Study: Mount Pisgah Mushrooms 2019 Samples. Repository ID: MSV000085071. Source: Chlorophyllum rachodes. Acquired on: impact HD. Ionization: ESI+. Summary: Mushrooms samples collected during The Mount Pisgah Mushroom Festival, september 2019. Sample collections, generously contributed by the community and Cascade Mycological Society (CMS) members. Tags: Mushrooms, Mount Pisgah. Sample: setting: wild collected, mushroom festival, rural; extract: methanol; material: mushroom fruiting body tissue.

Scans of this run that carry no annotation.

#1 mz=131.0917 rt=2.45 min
77.0062 684
95.0180 131
102.0159 234
103.0258 999
105.0153 309
106.0177 67
117.0308 81
128.0242 308
129.0237 64

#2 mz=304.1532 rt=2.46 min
72.0471 90
130.0387 172
132.0546 382
142.0401 112
144.0560 324
146.0357 349
156.1153 58
159.0686 830
160.0714 100
170.0380 182
188.0501 999
189.0531 85
205.0776 96
287.1255 52

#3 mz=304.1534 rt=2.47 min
72.0474 90
84.0496 54
118.0370 57
129.0759 88
130.0392 184
132.0547 447
142.0399 109
144.0560 403
146.0362 216
159.0686 999
160.0709 91
170.0381 227
188.0503 642
189.0548 60

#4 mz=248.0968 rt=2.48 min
69.0356 190
84.9964 167
86.0648 999
87.0679 166
97.9939 450
109.9952 783
110.0423 166
116.0064 544
124.0123 259
130.0402 173
166.0641 777
184.0758 435
188.0877 226
202.0874 223

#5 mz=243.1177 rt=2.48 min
84.0129 437
84.0495 54
86.0648 999
103.0250 45
105.0404 122
110.0423 39
130.0373 44
132.0764 126
185.0872 363
197.1082 43
199.1031 75
200.1016 40
227.0675 64
227.0996 58

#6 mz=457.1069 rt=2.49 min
70.0307 114
86.0650 230
110.0430 176
116.0423 95
129.0757 229
154.1105 189
198.1037 263
215.1197 100
243.0712 428
303.1587 119
316.1177 160
359.1261 999
360.1281 196
377.1380 83

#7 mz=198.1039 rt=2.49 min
68.0155 53
91.0231 44
93.0145 84
95.0303 999
97.0088 100
111.0296 48
121.0111 79
130.0412 44
138.0638 46
139.0237 46
154.1104 53
159.0359 39
168.0571 86
196.0936 156

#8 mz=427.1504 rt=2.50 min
86.0644 62
110.0431 89
116.0425 119
120.0529 44
129.0754 79
134.0555 229
136.0364 999
137.0393 81
162.0181 513
163.0211 55
173.0695 40
198.1038 56
214.1010 40
295.1021 237

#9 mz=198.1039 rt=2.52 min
91.0248 99
93.0129 98
95.0301 999
96.0319 78
97.0088 117
103.0253 53
105.0424 110
109.0478 66
110.0416 58
121.0119 207
139.0236 97
154.1115 64
156.0564 55
196.0922 208

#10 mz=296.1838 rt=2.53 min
83.0535 64
109.0474 116
119.0323 117
120.0291 156
120.0534 97
121.0489 72
136.0615 999
137.0643 63
166.0385 280
167.1320 124
182.0712 478
191.1345 59
218.1473 52
279.1558 58

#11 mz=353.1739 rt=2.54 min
70.0314 276
84.0478 284
86.0645 492
95.0302 610
110.0427 990
120.0535 457
129.0755 736
136.0506 452
154.1093 267
156.0537 408
251.1606 283
279.6902 999
280.1923 311
309.2281 661

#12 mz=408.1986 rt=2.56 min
86.9950 246
110.0427 255
133.0757 521
159.0240 999
169.1111 286
173.1103 293
176.0565 336
186.0374 290
220.0777 225
233.1364 240
262.1034 499
275.1357 305
304.1168 575
389.1743 236

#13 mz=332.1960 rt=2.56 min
86.0645 188
95.0301 214
104.0778 816
110.0427 635
129.0765 400
156.0535 172
170.0381 204
249.1803 158
278.1899 172
287.1964 999
287.6982 333
310.2002 204
330.1714 153
330.2268 423

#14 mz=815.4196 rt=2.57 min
129.0757 328
201.1053 205
227.0854 258
244.1159 219
244.1503 703
326.1606 300
344.1467 340
455.2083 233
534.2872 247
597.2883 274
696.3569 263
812.4272 527
813.4172 458
815.4158 999

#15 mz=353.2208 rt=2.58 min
95.0301 538
113.0427 220
129.0752 70
154.1104 97
159.0687 64
227.1468 65
249.1810 220
250.1507 65
271.1863 105
279.6905 999
280.1926 285
308.2578 127
309.2291 863
309.7309 287

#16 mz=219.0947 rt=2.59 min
105.0398 31
115.0259 76
117.0299 107
130.0388 133
132.0547 272
142.0399 97
143.0481 202
144.0192 86
145.0278 166
159.0685 177
160.0525 999
161.0558 58
170.0375 102
202.0668 36

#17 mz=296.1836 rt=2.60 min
105.0409 352
110.0428 291
120.0284 451
120.0539 340
129.0757 326
136.0612 999
166.0379 747
167.0582 413
182.0706 689
209.0743 265
211.1265 379
224.1010 333
225.0703 290
252.0943 285

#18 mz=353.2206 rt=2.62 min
95.0300 544
110.0433 128
113.0426 183
129.0755 93
136.0499 99
154.1099 156
175.0655 219
249.1811 185
271.1852 99
279.6904 999
280.1928 312
308.2596 136
309.2291 895
309.7305 318

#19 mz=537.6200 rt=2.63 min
70.0309 598
86.0646 645
110.0429 685
116.0431 409
120.0540 363
129.0761 999
130.0239 747
136.0501 414
141.0777 551
147.0527 611
169.0743 928
171.0910 399
235.1018 698
268.1508 408

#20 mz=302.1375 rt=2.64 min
84.0496 65
105.0408 128
110.0430 87
114.0263 107
116.0427 92
120.0532 57
130.0384 214
132.0548 379
142.0403 99
144.0557 119
159.0685 999
160.0726 102
170.0381 201
285.1105 57

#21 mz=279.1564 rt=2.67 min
84.0127 63
86.0649 373
103.0251 105
120.0535 999
121.0567 51
130.0399 45
131.0233 60
157.0410 44
161.0358 74
166.0637 108
172.0535 101
182.0391 66
200.0520 103
279.1572 40

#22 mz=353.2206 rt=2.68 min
95.0302 492
113.0426 180
154.1106 117
209.1096 76
249.1799 136
250.1523 124
251.1594 85
271.1875 82
279.6907 999
280.1920 287
308.2591 64
309.2289 937
309.7306 297
310.2334 75

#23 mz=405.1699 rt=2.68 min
70.0310 162
86.0649 206
105.0410 85
110.0423 223
116.0435 83
120.0531 368
129.0754 184
188.0503 97
260.0894 106
274.1050 999
275.1076 171
302.1008 506
303.1053 89
320.1132 254

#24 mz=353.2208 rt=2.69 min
95.0299 604
113.0431 119
154.1102 117
209.1104 61
241.1464 98
250.1516 190
251.1601 141
279.6906 999
280.1924 339
280.6926 54
287.6859 52
309.2290 718
309.7301 241
310.2341 78

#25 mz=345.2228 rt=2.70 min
86.0641 115
95.0303 767
110.0429 82
113.0423 198
154.1099 197
233.1475 186
242.1537 334
272.1941 491
272.6951 92
279.6924 93
301.2305 999
301.7322 258
343.1598 102
343.2621 78

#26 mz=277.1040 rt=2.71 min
84.0131 81
86.0647 91
91.0238 91
103.0247 96
105.0409 240
110.0431 81
120.0534 999
130.0386 112
131.0237 63
166.0635 81
187.1025 125
230.1116 180
233.1126 60
259.1310 63

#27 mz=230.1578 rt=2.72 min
70.0314 202
86.0284 54
87.0122 234
95.0296 42
98.0300 999
99.0335 64
105.0405 30
116.0429 270
137.0336 39
171.0329 157
185.0499 44

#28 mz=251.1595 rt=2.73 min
95.0303 26
120.0537 24
135.0659 29
136.0500 24
136.0739 43
137.0821 600
138.0856 57
149.0842 30
163.0999 50
249.1522 82
251.1600 999

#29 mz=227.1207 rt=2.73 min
95.0300 427
95.0557 279
98.0300 152
109.0473 404
137.0454 900
140.0827 123
165.1159 378
166.1005 98
179.1332 352
182.0763 117
207.1302 999
208.1333 167
209.1103 169
225.1419 658

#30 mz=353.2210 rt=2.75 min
95.0300 475
110.0434 57
113.0431 152
154.1103 110
241.1457 62
249.1808 89
250.1531 133
271.1861 70
279.6911 999
280.1929 282
287.6897 56
308.2577 55
309.2295 749
309.7301 245
